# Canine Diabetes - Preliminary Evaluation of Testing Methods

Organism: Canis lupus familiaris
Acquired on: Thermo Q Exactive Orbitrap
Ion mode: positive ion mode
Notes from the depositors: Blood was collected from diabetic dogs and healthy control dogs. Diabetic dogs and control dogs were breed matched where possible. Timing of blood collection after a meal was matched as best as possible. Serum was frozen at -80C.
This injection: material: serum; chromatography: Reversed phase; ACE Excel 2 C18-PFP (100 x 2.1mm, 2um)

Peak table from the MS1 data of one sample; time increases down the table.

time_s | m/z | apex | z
526 | 120.081 | 2.2e5 | -
526 | 90.507 | 2.1e5 | -
526 | 316.211 | 1.7e5 | 1
527 | 105.042 | 2.1e5 | -
527 | 82.022 | 5.9e5 | -
527 | 102.005 | 2.6e5 | -
527 | 82.537 | 4.7e5 | -
527 | 79.018 | 3.2e5 | -
528 | 90.507 | 1.8e5 | -
528 | 83.517 | 2.2e5 | -
529 | 329.156 | 3.0e5 | 1
529 | 79.018 | 2.9e5 | -
530 | 102.007 | 2.8e5 | -
530 | 82.022 | 6.1e5 | -
530 | 83.517 | 2.3e5 | -
531 | 102.062 | 2.8e5 | -
531 | 251.125 | 1.9e5 | 1
531 | 184.133 | 1.8e5 | -
531 | 202.143 | 2.0e5 | 1
532 | 179.063 | 3.9e5 | 1
532 | 233.091 | 1.0e6 | 1
532 | 95.044 | 2.3e5 | -
532 | 177.049 | 2.0e5 | 2
533 | 283.007 | 3.2e5 | 1
533 | 245.138 | 2.6e5 | 1
534 | 89.507 | 1.2e6 | -
534 | 238.107 | 2.9e5 | 1
534 | 89.507 | 1.3e6 | -
535 | 319.110 | 2.6e5 | 1
535 | 77.999 | 1.6e5 | -
535 | 217.106 | 6.5e5 | 1
535 | 234.133 | 2.0e5 | 1
535 | 271.114 | 4.9e5 | 1
535 | 90.507 | 1.9e5 | -
535 | 363.237 | 2.0e5 | 1
536 | 253.177 | 2.2e5 | -
536 | 102.063 | 2.1e5 | -
536 | 280.175 | 1.8e5 | -
536 | 285.130 | 2.5e5 | 1
537 | 331.208 | 2.4e5 | 1
